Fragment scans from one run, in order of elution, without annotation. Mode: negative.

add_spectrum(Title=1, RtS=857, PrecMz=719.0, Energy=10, ms2=[(718.9, 100), (255.2, 82), (719.4, 43), (699.0, 28), (658.9, 27), (345.0, 27), (554.9, 22), (470.9, 22), (359.0, 21), (431.0, 21)])

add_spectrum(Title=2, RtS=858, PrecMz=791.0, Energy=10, ms2=[(492.2, 100), (731.4, 62), (255.2, 57), (730.4, 49), (493.3, 34), (474.3, 25), (403.2, 16), (791.0, 14), (492.9, 11), (281.2, 10)])

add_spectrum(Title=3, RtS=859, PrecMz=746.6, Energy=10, ms2=[(255.2, 100), (746.4, 26), (283.3, 23), (508.2, 11), (282.2, 7), (606.8, 7), (419.0, 6), (436.2, 6), (474.9, 6), (542.8, 6)])

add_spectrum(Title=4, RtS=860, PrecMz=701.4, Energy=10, ms2=[(281.2, 100), (437.2, 88), (436.2, 53), (282.2, 49), (255.2, 47), (701.3, 41), (476.9, 40), (660.8, 31), (419.2, 25), (436.9, 23)])

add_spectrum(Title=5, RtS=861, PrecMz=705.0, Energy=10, ms2=[(704.8, 100), (664.9, 56), (441.0, 50), (624.9, 50), (480.9, 45), (539.0, 33), (457.0, 30), (585.2, 30), (500.9, 30), (511.1, 28)])

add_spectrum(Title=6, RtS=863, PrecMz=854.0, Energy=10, ms2=[(303.2, 100), (331.3, 38), (853.9, 38), (773.9, 33), (794.5, 33), (793.5, 28), (813.8, 24), (508.2, 23), (477.0, 19), (833.9, 19)])

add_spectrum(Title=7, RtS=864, ms2=[(778.9, 100), (806.3, 96), (745.6, 47), (718.5, 43), (791.0, 32), (730.7, 11), (764.3, 10), (702.4, 9), (358.6, 6), (833.0, 6)])

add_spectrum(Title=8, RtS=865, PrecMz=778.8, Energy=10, ms2=[(255.2, 100), (718.4, 81), (480.2, 48), (255.7, 8), (256.2, 8), (595.0, 6), (479.0, 5), (678.8, 5), (554.9, 4), (462.2, 4)])

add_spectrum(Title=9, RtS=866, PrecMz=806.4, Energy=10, ms2=[(746.4, 100), (508.2, 68), (255.2, 56), (283.2, 20), (480.3, 14), (745.4, 2), (482.2, 1), (256.2, 1)])

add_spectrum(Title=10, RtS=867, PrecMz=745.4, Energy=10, ms2=[(281.2, 100), (448.9, 67), (517.0, 22), (644.8, 11)])

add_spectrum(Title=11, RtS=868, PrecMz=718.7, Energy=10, ms2=[(255.2, 100), (718.9, 29), (718.4, 15), (475.0, 12), (480.2, 12), (383.0, 11), (255.6, 9), (698.9, 9), (425.0, 9), (380.9, 9)])

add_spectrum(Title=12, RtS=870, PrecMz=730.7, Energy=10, ms2=[(492.3, 100), (255.2, 58), (730.4, 26), (403.2, 24), (466.2, 15), (426.9, 13), (690.9, 13), (255.5, 12), (282.3, 10), (281.2, 9)])

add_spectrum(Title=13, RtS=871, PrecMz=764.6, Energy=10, ms2=[(466.2, 100), (704.4, 61), (255.3, 45), (448.3, 24), (377.2, 15), (764.8, 8), (540.8, 6), (500.9, 5), (521.0, 4), (581.0, 4)])

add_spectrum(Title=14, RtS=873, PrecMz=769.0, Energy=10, ms2=[(768.9, 100), (708.9, 73), (524.9, 57), (608.8, 54), (584.9, 48), (648.9, 44), (641.1, 40), (565.0, 37), (582.9, 35), (255.2, 34)])

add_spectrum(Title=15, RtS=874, ms2=[(806.0, 100), (778.9, 90), (746.3, 35), (790.9, 35), (718.7, 31), (764.9, 8), (701.5, 8), (731.1, 7), (833.0, 7), (378.9, 5)])

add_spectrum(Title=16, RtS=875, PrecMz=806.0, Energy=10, ms2=[(746.4, 100), (255.2, 66), (508.2, 64), (283.2, 22), (281.3, 13), (481.3, 11), (282.3, 10), (745.4, 9), (255.7, 8), (490.2, 7)])

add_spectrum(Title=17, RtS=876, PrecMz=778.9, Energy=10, ms2=[(255.2, 100), (718.4, 55), (480.3, 25), (481.2, 18), (719.4, 12), (331.3, 10), (480.7, 10), (255.7, 7), (698.9, 7), (676.9, 4)])

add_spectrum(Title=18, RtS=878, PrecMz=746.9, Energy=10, ms2=[(255.2, 100), (283.3, 31), (508.2, 30), (686.9, 27), (562.9, 27), (746.8, 21), (726.9, 20), (706.9, 18), (606.9, 17), (462.9, 16)])

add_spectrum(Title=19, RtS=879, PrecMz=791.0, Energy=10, ms2=[(492.3, 100), (730.4, 71), (731.4, 56), (493.2, 50), (255.2, 29), (474.2, 22), (403.2, 21), (730.9, 17), (546.9, 7), (446.0, 7)])

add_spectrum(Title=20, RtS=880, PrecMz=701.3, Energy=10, ms2=[(436.2, 100), (701.4, 95), (281.2, 90), (532.9, 87), (282.2, 63), (497.0, 63), (640.9, 63), (307.0, 62), (520.9, 59), (378.9, 54)])

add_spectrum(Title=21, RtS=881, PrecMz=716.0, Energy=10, ms2=[(715.9, 100), (281.2, 85), (635.9, 71), (255.2, 61), (615.9, 56), (655.9, 52), (455.9, 51), (695.9, 50), (595.9, 48), (675.9, 45)])

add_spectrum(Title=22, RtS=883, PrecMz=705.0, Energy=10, ms2=[(704.9, 100), (664.9, 74), (415.0, 45), (605.0, 43), (644.9, 40), (474.9, 39), (684.9, 39), (540.9, 35), (521.0, 34), (544.9, 33)])

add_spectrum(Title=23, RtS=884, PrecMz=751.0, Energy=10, ms2=[(750.9, 100), (730.9, 48), (670.9, 42), (710.9, 39), (650.9, 38), (466.9, 36), (611.0, 35), (690.9, 30), (590.9, 29), (586.9, 29)])

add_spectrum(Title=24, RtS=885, ms2=[(806.3, 100), (778.9, 75), (718.6, 30), (791.1, 26), (745.7, 22), (764.8, 17), (730.9, 11), (701.4, 10), (832.6, 5), (487.0, 4)])

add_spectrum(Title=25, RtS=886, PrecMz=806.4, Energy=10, ms2=[(746.4, 100), (255.2, 48), (283.3, 41), (508.2, 39), (282.2, 6), (255.6, 4), (448.9, 4), (480.2, 4), (395.9, 3), (371.0, 3)])

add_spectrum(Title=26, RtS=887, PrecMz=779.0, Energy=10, ms2=[(255.2, 100), (719.4, 100), (480.2, 89), (574.9, 46), (718.8, 39), (718.4, 33), (542.9, 24), (651.0, 22), (256.2, 19), (518.9, 19)])

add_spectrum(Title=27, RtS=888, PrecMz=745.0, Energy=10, ms2=[(744.9, 100), (281.2, 82), (724.8, 54), (624.9, 53), (704.8, 48), (684.9, 40), (560.9, 37), (664.8, 37), (600.9, 37), (580.9, 34)])

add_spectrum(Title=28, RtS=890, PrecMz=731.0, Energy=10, ms2=[(730.9, 100), (492.3, 48), (670.9, 47), (403.2, 36), (586.9, 35), (710.9, 33), (690.8, 33), (493.3, 32), (630.9, 30), (486.9, 30)])

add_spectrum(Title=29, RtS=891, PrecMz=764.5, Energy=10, ms2=[(466.2, 100), (704.4, 89), (255.2, 37), (377.2, 18), (448.2, 16), (255.6, 11), (466.8, 9), (563.6, 6), (500.9, 5), (425.0, 4)])

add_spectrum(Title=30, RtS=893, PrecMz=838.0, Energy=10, ms2=[(817.8, 100), (673.8, 75), (303.1, 58), (689.9, 25), (543.8, 17), (619.9, 12)])

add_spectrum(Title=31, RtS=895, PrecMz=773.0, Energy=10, ms2=[(772.9, 100), (281.2, 84), (309.4, 70), (428.9, 49), (752.9, 46), (733.0, 41), (531.0, 39), (448.9, 30), (509.0, 30), (431.0, 29)])

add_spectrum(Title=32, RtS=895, ms2=[(806.0, 100), (778.8, 75), (745.6, 31), (718.2, 28), (791.1, 27), (764.1, 13), (703.4, 12), (731.0, 6), (833.0, 5), (314.5, 4)])

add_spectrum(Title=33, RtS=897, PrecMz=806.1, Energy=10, ms2=[(746.4, 100), (508.2, 52), (255.2, 42), (283.2, 16), (462.3, 9), (480.2, 7), (489.4, 6), (507.4, 6), (311.4, 5), (490.2, 5)])

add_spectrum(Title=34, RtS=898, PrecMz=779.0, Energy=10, ms2=[(255.2, 100), (719.4, 54), (659.1, 19), (718.4, 17), (550.9, 16), (313.1, 14), (534.9, 14), (428.9, 12), (698.8, 10), (487.0, 9)])

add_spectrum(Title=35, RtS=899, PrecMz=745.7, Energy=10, ms2=[(282.2, 100), (281.2, 75), (255.3, 41), (745.4, 31), (665.8, 28), (481.2, 27), (745.8, 25), (617.9, 19), (256.3, 18), (686.0, 18)])

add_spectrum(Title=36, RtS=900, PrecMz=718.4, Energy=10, ms2=[(255.2, 100), (480.2, 22), (718.4, 19), (427.8, 12), (357.9, 7), (618.9, 7), (475.0, 5), (698.8, 5), (400.0, 5), (566.8, 4)])

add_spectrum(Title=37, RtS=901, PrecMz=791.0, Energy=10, ms2=[(492.3, 100), (255.2, 56), (730.4, 56), (731.4, 37), (493.3, 34), (474.2, 29), (403.2, 25), (475.2, 11), (790.8, 9), (770.8, 9)])

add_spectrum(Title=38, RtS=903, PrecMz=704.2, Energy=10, ms2=[(703.9, 100), (683.9, 60), (704.4, 58), (623.9, 51), (555.9, 49), (255.2, 37), (636.0, 37), (452.1, 35), (527.9, 35), (619.9, 28)])

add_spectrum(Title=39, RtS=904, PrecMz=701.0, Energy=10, ms2=[(700.9, 100), (680.9, 51), (660.9, 34), (456.9, 32), (580.8, 32), (516.9, 29), (476.9, 28), (436.2, 28), (496.9, 27), (485.0, 26)])

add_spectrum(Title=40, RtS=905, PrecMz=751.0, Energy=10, ms2=[(750.9, 100), (341.0, 59), (690.9, 58), (730.9, 57), (640.9, 52), (670.9, 50), (710.8, 50), (418.9, 48), (303.1, 40), (630.9, 40)])

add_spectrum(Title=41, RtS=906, ms2=[(806.1, 100), (778.8, 90), (791.1, 31), (745.9, 30), (718.7, 28), (764.3, 11), (358.3, 10), (702.4, 7), (730.8, 6), (340.6, 5)])

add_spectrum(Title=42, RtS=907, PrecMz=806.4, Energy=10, ms2=[(746.4, 100), (255.2, 65), (508.3, 60), (283.2, 22), (506.2, 10), (255.7, 5), (480.2, 5), (281.2, 4), (283.4, 4), (359.2, 4)])

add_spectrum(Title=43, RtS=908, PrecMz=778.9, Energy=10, ms2=[(255.2, 100), (718.3, 40), (480.2, 33), (719.4, 17), (718.6, 13), (331.2, 8), (496.9, 6), (535.1, 6), (679.0, 5), (481.4, 5)])

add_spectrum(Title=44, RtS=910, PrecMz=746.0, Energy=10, ms2=[(597.8, 100), (507.3, 92), (666.0, 75), (454.9, 50), (481.1, 50), (487.8, 50), (508.4, 42), (489.0, 33), (509.8, 33), (621.9, 33)])

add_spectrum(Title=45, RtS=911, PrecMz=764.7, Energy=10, ms2=[(466.2, 100), (704.4, 74), (255.2, 48), (448.2, 21), (377.2, 19), (301.2, 6), (724.9, 6), (500.9, 6), (560.9, 6), (466.9, 5)])

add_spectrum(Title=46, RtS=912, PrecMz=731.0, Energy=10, ms2=[(730.8, 100), (710.9, 49), (546.9, 43), (492.3, 34), (670.9, 29), (526.9, 28), (255.2, 25), (650.9, 25), (630.9, 23), (405.0, 22)])

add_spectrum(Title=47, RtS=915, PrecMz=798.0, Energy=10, ms2=[(797.9, 100), (758.0, 36), (737.8, 28), (511.9, 26), (573.9, 15), (738.0, 13), (309.3, 10), (493.9, 10), (425.0, 8)])

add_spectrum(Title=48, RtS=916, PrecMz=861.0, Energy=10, ms2=[(800.5, 100), (337.3, 34), (309.3, 12), (801.5, 7), (311.3, 6), (799.5, 5), (860.8, 5), (780.9, 3), (310.2, 3), (557.0, 2)])

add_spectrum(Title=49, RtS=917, ms2=[(778.9, 100), (805.8, 89), (745.5, 44), (718.5, 31), (791.0, 24), (764.8, 13), (701.6, 12), (358.5, 9), (302.9, 6), (833.1, 5)])

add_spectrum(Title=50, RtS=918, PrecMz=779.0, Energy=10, ms2=[(255.2, 100), (719.4, 87), (480.2, 59), (718.3, 39), (256.2, 30), (758.9, 27), (554.9, 24), (778.8, 23), (481.2, 22), (546.9, 15)])

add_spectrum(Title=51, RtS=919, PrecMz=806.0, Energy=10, ms2=[(746.4, 100), (255.2, 70), (508.2, 53), (283.3, 17), (806.0, 8), (282.1, 8), (661.8, 7), (256.2, 6), (332.0, 6), (490.3, 5)])

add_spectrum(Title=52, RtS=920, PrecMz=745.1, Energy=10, ms2=[(744.9, 100), (466.9, 71), (281.2, 68), (644.8, 49), (500.9, 46), (580.9, 42), (442.9, 37), (625.0, 35), (704.9, 35), (684.9, 34)])

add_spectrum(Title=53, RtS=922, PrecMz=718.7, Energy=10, ms2=[(255.2, 100), (718.9, 57), (480.2, 43), (618.8, 36), (371.2, 16), (514.9, 15), (572.9, 15), (554.9, 14), (718.4, 14), (638.9, 13)])

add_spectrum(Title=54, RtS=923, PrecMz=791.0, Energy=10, ms2=[(492.2, 100), (730.4, 73), (255.2, 57), (403.2, 27), (731.4, 26), (493.2, 22), (731.6, 18), (563.0, 13), (474.2, 13), (438.8, 11)])

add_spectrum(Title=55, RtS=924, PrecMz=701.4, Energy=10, ms2=[(437.2, 100), (436.1, 67), (281.2, 61), (282.2, 54), (419.2, 52), (701.4, 52), (540.9, 48), (377.0, 46), (497.0, 46), (621.0, 46)])

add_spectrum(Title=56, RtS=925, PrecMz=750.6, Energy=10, ms2=[(331.2, 100), (303.3, 76), (255.2, 46), (227.2, 33), (690.4, 30), (436.2, 24), (477.0, 24), (730.9, 24), (514.8, 22), (464.2, 21)])

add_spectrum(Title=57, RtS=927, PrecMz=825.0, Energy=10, ms2=[(600.9, 100), (660.9, 66), (620.9, 60), (744.9, 58), (719.4, 56), (764.8, 55), (255.2, 54), (824.8, 54), (560.8, 51), (618.9, 48)])

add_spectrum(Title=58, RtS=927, ms2=[(806.2, 100), (778.9, 62), (746.5, 54), (717.9, 38), (791.1, 21), (700.1, 13), (764.2, 10), (772.9, 10), (730.7, 8), (704.4, 7)])

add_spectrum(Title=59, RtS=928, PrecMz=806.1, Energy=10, ms2=[(746.4, 100), (255.2, 48), (508.2, 45), (490.3, 26), (480.3, 23), (283.2, 18), (281.2, 13), (481.4, 7), (507.2, 6), (745.4, 5)])

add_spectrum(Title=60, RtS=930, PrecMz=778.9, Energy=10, ms2=[(255.2, 100), (718.4, 72), (480.2, 47), (778.9, 11), (678.8, 10), (719.4, 10), (614.8, 10), (494.9, 9), (504.9, 7), (554.8, 6)])

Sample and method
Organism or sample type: Mus musculus
MS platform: ABI Sciex 5500 QTrap
Preparation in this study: Lens homogenized in PBS, chloroform/methanol extraction with NaCl phase separation, dried organic phase reconstituted in chloroform/methanol; reversed-phase C18 LC, negative mode on ABI Sciex 5500 QTrap (EMS with IDA, precursor scans).
Method: precursor scan 255, negative mode, C18
Genotype: wild type
Time: embryonic day 18.5
Material: embryonic eye lens
Sample: chromatography: Reversed phase; Thermo Accucore C18 (100 x 4.6mm, 2um)
Project: Deficiency in glutathione peroxidase 4 (GPX4) results in abnormal lens development and newborn cataract
